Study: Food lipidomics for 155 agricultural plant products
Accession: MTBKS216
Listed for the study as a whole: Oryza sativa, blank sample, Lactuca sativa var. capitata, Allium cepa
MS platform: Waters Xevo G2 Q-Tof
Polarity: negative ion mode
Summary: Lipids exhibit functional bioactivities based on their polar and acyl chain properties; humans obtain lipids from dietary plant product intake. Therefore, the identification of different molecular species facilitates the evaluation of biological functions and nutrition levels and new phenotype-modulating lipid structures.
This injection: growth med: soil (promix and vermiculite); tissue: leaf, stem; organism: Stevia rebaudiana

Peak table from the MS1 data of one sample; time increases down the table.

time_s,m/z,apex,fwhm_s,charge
161,857.479,1.7e2,2,-
162,645.413,5.3e2,6,-
162,182.837,2.0e2,2,-
162,774.466,3.4e2,3,-
162,142.886,1.6e2,3,-
162,645.429,6.7e2,3,-
162,988.546,4.6e2,3,-
162,1005.550,4.4e2,4,-
162,839.483,3.6e2,1,-
162,961.567,4.0e2,1,-
162,646.421,2.7e2,3,-
162,353.075,2.2e2,2,-
163,100.935,5.6e2,4,-
163,842.503,2.1e2,2,-
163,1031.560,3.1e2,2,-
163,1052.611,1.9e2,1,-
163,969.574,6.5e2,1,1
163,987.551,5.2e2,6,-
163,1065.528,4.8e2,4,1
163,950.574,4.7e2,2,-
163,961.585,1.8e2,3,-
163,324.708,1.7e2,2,-
164,951.573,7.4e2,5,-
164,1127.549,2.4e2,2,-
164,695.477,7.0e2,3,-
164,949.552,5.1e2,5,-
164,109.044,4.8e2,2,-
164,995.560,3.6e2,4,-
164,839.467,2.9e2,3,-
164,1049.538,2.6e2,4,-
164,990.546,2.3e2,2,-
164,1041.578,2.0e2,1,-
164,963.477,1.9e2,1,-
164,137.010,1.5e2,3,-
165,851.506,4.2e2,2,-
165,999.574,3.4e2,2,-
165,989.546,3.2e2,4,-
165,123.057,2.3e2,2,-
165,199.809,2.2e2,2,-
165,832.519,2.1e2,2,-
165,106.041,2.0e2,3,-
165,968.576,6.6e2,2,-
165,197.807,3.3e2,2,-
165,866.488,1.7e2,2,-
165,1009.572,2.9e2,2,-
165,771.449,2.9e2,3,1
165,1067.545,2.1e2,1,-
165,515.121,2.0e2,3,-
165,853.517,1.7e2,4,-
165,945.573,3.7e2,3,-
165,127.049,2.9e2,2,-
165,982.538,2.8e2,2,-
165,144.884,1.8e2,6,-
166,1043.550,2.6e2,3,-
166,1008.573,3.1e2,2,-
166,221.843,2.8e2,4,-
166,691.437,2.1e2,3,-
166,180.842,5.3e2,4,-
166,864.504,1.6e2,3,-
166,798.500,7.2e2,3,-
166,671.473,6.7e2,6,-
166,850.501,6.1e2,4,-
166,693.449,5.5e2,2,-
166,961.573,4.2e2,4,-
166,503.400,3.5e2,2,-
166,992.592,2.7e2,3,-
167,255.822,2.8e2,3,-
167,848.509,5.9e2,4,-
167,158.977,6.2e2,4,-
167,219.847,5.3e2,4,-
167,991.590,5.2e2,5,-
167,758.475,6.7e2,3,-
167,197.810,4.7e2,4,-
168,829.481,5.3e2,4,-
168,799.500,3.2e2,3,-
168,695.464,6.3e2,6,1
168,755.456,4.6e2,2,-
168,755.446,5.4e2,3,-
169,774.475,4.4e2,2,-
169,832.512,4.9e2,2,-
169,849.531,4.2e2,3,-
169,945.586,3.6e2,2,-
169,853.551,2.2e2,2,-
169,946.581,4.2e2,3,-
169,918.574,2.6e2,2,-
170,830.504,4.5e2,1,-
170,848.496,3.1e2,2,-
170,854.538,2.4e2,2,-
170,758.464,3.9e2,2,-
170,322.726,1.5e2,3,-
170,130.040,1.8e2,3,-
171,777.487,3.2e2,2,-
171,697.474,2.6e2,3,-
171,219.846,5.3e2,3,-
171,160.844,2.9e2,2,-
171,221.843,4.0e2,4,-
171,786.484,3.5e2,2,-
171,833.502,2.4e2,3,-
171,669.445,2.4e2,2,-
171,805.513,1.7e2,3,-
172,838.555,4.0e2,1,-
172,843.508,2.1e2,3,-
172,167.877,1.9e2,3,-
172,320.721,1.6e2,3,-
172,853.524,3.4e2,4,-
172,144.879,2.6e2,1,-
172,257.824,2.0e2,3,-
172,829.475,1.9e2,2,-
172,864.583,1.5e2,2,-
172,761.498,5.3e2,2,-
173,693.441,4.9e2,3,-
173,997.572,3.6e2,2,-
173,758.472,2.9e2,2,-
173,991.573,2.1e2,1,-
173,762.244,2.0e2,3,-
173,987.562,1.5e2,3,-
173,834.519,1.5e2,2,-
173,840.553,5.7e2,2,-
173,945.590,4.1e2,3,-
173,355.162,3.4e2,2,-
173,123.057,1.9e2,4,-
173,121.041,1.7e2,2,-
173,256.238,4.9e2,2,-
173,669.451,4.6e2,3,-
173,841.541,3.1e2,2,-
174,954.513,2.5e2,3,-
174,124.051,1.8e2,2,-
174,694.459,2.7e2,2,-
174,849.489,1.9e2,2,-
175,844.489,4.3e2,2,-
175,830.524,2.1e2,2,-
176,823.553,1.7e2,4,-
176,894.538,1.8e2,1,-
176,823.478,2.8e2,2,-
176,923.440,2.7e2,3,-
176,515.127,2.6e2,1,-
176,849.510,6.4e2,3,-
176,997.588,4.8e2,2,1
176,902.525,3.2e2,2,-
176,174.955,3.1e2,2,-
177,807.518,5.5e2,3,-
177,758.477,4.4e2,1,-
177,966.512,3.4e2,4,-
177,828.502,3.2e2,5,-
177,857.551,6.6e2,2,-
177,854.518,4.5e2,3,-
177,831.503,4.3e2,5,-
177,933.550,1.8e2,2,-
177,850.498,5.8e2,6,-
177,142.881,2.1e2,5,-
178,513.310,4.5e2,2,-
178,697.484,3.9e2,2,-
178,823.493,2.6e2,2,-
178,965.488,6.5e2,4,-
178,865.518,4.2e2,2,-
178,854.534,4.0e2,3,-
178,881.508,2.7e2,1,-
178,919.517,2.4e2,2,-
178,281.250,2.7e2,3,-
178,691.434,2.2e2,1,-
178,949.501,6.1e2,3,1
178,696.466,5.6e2,2,-
178,889.542,5.1e2,1,-
178,755.463,4.5e2,2,1
179,834.512,7.2e2,3,-
179,891.528,1.8e2,2,-
179,874.544,1.5e2,2,-
179,101.936,2.1e2,3,-
179,877.539,1.8e2,3,-
179,777.500,5.0e2,1,-
179,832.512,2.2e2,3,-
179,887.490,5.6e2,5,-
179,605.409,4.0e2,4,-
179,829.539,2.8e2,3,-
180,824.479,2.6e2,2,-
180,831.512,3.2e2,3,-
180,691.434,1.8e2,2,-
180,857.534,2.5e2,2,-
180,823.490,4.4e2,2,-
180,160.845,2.1e2,2,-
180,142.882,2.0e2,2,-
181,176.845,7.1e2,5,-
181,761.500,7.0e2,2,-
181,281.246,3.9e2,2,-
181,144.880,3.8e2,1,-
181,669.452,2.6e2,2,-
181,693.454,6.0e2,4,1
181,195.811,5.3e2,4,-
181,760.490,2.3e2,2,-
181,673.486,2.0e2,2,-
181,850.485,3.6e2,2,-
181,697.485,2.5e2,3,-
181,758.477,2.4e2,1,-
182,787.510,3.9e2,2,-
182,159.980,2.3e2,3,-
182,921.603,2.0e2,1,-
182,992.597,1.5e2,2,-
182,693.446,5.8e2,3,-
182,322.713,2.1e2,2,-
182,840.554,3.3e2,4,1
182,199.803,1.8e2,2,-
183,947.613,5.7e2,2,-
183,221.842,3.4e2,2,-
183,182.842,2.2e2,2,-
183,920.580,2.1e2,2,-
183,691.436,1.9e2,2,-
183,857.534,1.6e2,2,-
183,195.812,3.2e2,1,-
183,669.455,2.8e2,3,-
183,840.535,5.1e2,4,-
183,515.123,2.2e2,2,-
184,819.472,3.2e2,1,-
184,430.629,1.6e2,2,-
184,981.552,5.1e2,3,1
184,672.472,4.6e2,5,-
184,197.811,3.7e2,2,-
184,824.471,2.3e2,2,-
184,1105.585,1.6e2,3,-
184,991.580,6.7e2,4,-
184,759.489,5.4e2,4,-
184,124.049,2.2e2,3,-
184,991.596,6.4e2,4,-
184,929.580,5.4e2,4,-
184,1043.523,3.3e2,3,-
185,992.584,7.1e2,3,-
185,930.600,3.9e2,5,1
185,866.599,3.2e2,4,-
185,833.520,3.2e2,2,-
185,820.544,2.4e2,2,-
185,984.533,2.1e2,2,-
185,922.521,2.0e2,2,-
185,100.939,5.1e2,2,-
185,956.521,3.8e2,2,-
185,142.881,2.2e2,2,-
185,965.560,4.0e2,3,1
185,973.600,3.1e2,3,-
185,1008.578,2.0e2,2,-
185,322.724,2.0e2,2,-
185,927.572,4.7e2,3,-
185,144.880,2.8e2,2,-
185,1029.578,1.6e2,4,-
186,930.589,5.2e2,3,-
186,926.562,2.3e2,5,-
186,197.807,2.4e2,1,-
186,855.529,1.8e2,5,-
186,695.468,7.0e2,4,1
186,605.409,6.5e2,2,-
186,825.558,1.7e2,3,-
187,180.841,6.3e2,10,-
187,947.614,3.5e2,2,-
187,182.837,1.9e2,4,-
187,929.563,5.3e2,3,-
187,827.505,4.6e2,1,-
187,838.532,4.5e2,2,-
187,839.541,4.1e2,3,1
187,956.494,3.5e2,1,-
187,691.423,1.7e2,2,-
187,967.498,1.5e2,2,-
187,853.544,3.6e2,2,-
187,144.884,3.4e2,3,-
187,673.492,5.2e2,1,-
187,811.476,5.2e2,3,-
187,812.469,2.9e2,3,-
187,808.529,2.7e2,3,-
187,127.052,2.4e2,3,-
187,322.720,2.3e2,3,-
187,866.565,1.6e2,5,-
188,838.521,5.7e2,1,-
188,854.542,4.0e2,3,-
188,851.530,1.8e2,4,-
188,221.845,1.8e2,3,-
188,672.469,3.1e2,3,-
188,669.457,2.6e2,7,-
188,805.537,1.8e2,4,-
188,176.844,7.4e2,22,-
188,693.454,4.7e2,5,-
188,197.810,4.4e2,8,-
188,884.560,3.5e2,1,-
188,816.537,3.2e2,4,-
188,849.540,1.9e2,3,-
188,695.470,7.1e2,2,-
188,807.523,7.0e2,1,-
188,840.554,3.2e2,2,-
188,195.810,3.0e2,3,-
188,930.609,2.8e2,1,-
189,946.586,6.6e2,2,-
189,515.112,3.2e2,2,-
189,854.526,4.3e2,3,-
189,853.529,3.4e2,3,-
189,826.488,2.4e2,4,-
189,633.437,2.4e2,7,-
189,791.531,2.3e2,2,-
189,123.057,2.1e2,4,-
189,788.509,1.5e2,4,-
190,852.514,3.1e2,4,-
190,861.562,2.8e2,4,-
190,770.498,2.6e2,4,-
190,697.490,2.1e2,6,-
190,101.934,1.5e2,4,-
192,978.417,3.1e2,2,-
192,979.412,3.1e2,5,-
194,923.619,2.1e2,6,-
194,142.883,1.9e2,6,-
194,134.041,1.6e2,6,-
196,763.455,5.8e2,3,1
196,736.256,2.9e2,3,-
197,800.547,6.2e2,7,-
198,665.415,7.1e2,5,-
198,636.407,6.8e2,4,-
198,908.527,2.1e2,5,-
198,840.546,7.3e2,3,-
198,158.973,5.5e2,5,-
199,693.453,4.2e2,4,-
199,829.512,4.0e2,3,-
199,159.979,2.4e2,3,-
199,673.477,1.9e2,3,-
199,101.934,1.8e2,3,-
199,663.444,1.6e2,7,-
200,284.267,6.7e2,4,-
200,816.507,3.9e2,3,-
200,633.430,7.2e2,5,1
200,455.413,2.8e2,3,-
200,697.478,2.6e2,7,-
200,928.597,1.7e2,10,-
201,825.542,5.6e2,5,-
201,767.536,2.3e2,3,-
201,187.945,1.6e2,3,-
201,638.430,2.6e2,4,-
201,979.566,2.1e2,7,-
201,982.421,1.6e2,2,-
202,907.495,2.5e2,4,-
202,969.460,1.6e2,5,-
202,924.463,1.5e2,5,-
203,907.483,3.9e2,5,-
203,848.555,3.8e2,4,-
203,106.040,2.3e2,7,-
203,142.882,2.1e2,6,-
204,100.932,6.8e2,6,-
204,635.442,3.9e2,5,-
204,636.453,2.9e2,5,-
205,158.976,5.5e2,12,-
205,635.454,4.1e2,7,-
205,887.598,2.6e2,5,-
205,664.446,1.9e2,4,-
205,322.713,1.9e2,10,-
206,195.813,2.1e2,5,-
206,137.038,1.7e2,6,-
206,834.527,2.1e2,5,-
206,858.526,2.0e2,8,-
206,124.054,1.9e2,3,-
207,669.443,2.7e2,11,-
207,1000.557,2.2e2,6,-
208,789.479,6.0e2,3,1
208,693.456,5.7e2,5,1
208,729.479,1.6e2,8,-
208,695.470,7.4e2,11,-
209,800.542,7.0e2,4,-
209,109.040,6.3e2,16,-
211,972.548,4.5e2,10,-
213,862.578,1.5e2,8,-
216,793.503,5.5e2,8,-
217,1521.016,6.4e2,4,-
218,695.467,4.8e2,4,-
218,807.508,3.7e2,5,-
218,845.425,3.5e2,10,-
218,100.936,2.9e2,15,-
218,1503.990,2.7e2,5,-
218,100.927,1.8e2,12,-
219,669.435,1.9e2,10,-
219,106.042,1.8e2,15,-
221,756.480,4.8e2,10,-
221,158.975,4.6e2,23,-
221,693.435,2.9e2,14,-
221,144.878,2.3e2,11,-
230,1456.007,3.6e2,9,-
232,1468.027,7.2e2,9,-
232,1470.037,3.2e2,13,-
234,797.535,6.4e2,11,1
234,812.532,5.1e2,9,-
234,970.530,3.7e2,9,-
236,772.513,2.3e2,11,-
236,142.883,2.1e2,11,-
238,1557.073,5.4e2,9,-
238,724.510,3.6e2,7,-
239,279.232,5.9e2,11,-
239,1503.065,5.2e2,7,-
241,766.548,7.5e2,12,-
241,700.494,7.2e2,7,-
241,1487.049,5.0e2,7,-
241,1520.081,3.4e2,7,-
243,768.540,5.4e2,10,-
243,847.445,4.9e2,8,-
245,693.452,3.5e2,10,-
245,833.518,3.2e2,8,-
245,759.507,3.0e2,13,-
246,158.978,5.3e2,10,-
246,688.491,4.3e2,10,-
246,978.615,4.3e2,11,-
246,695.480,4.2e2,17,1
246,794.551,2.5e2,8,-
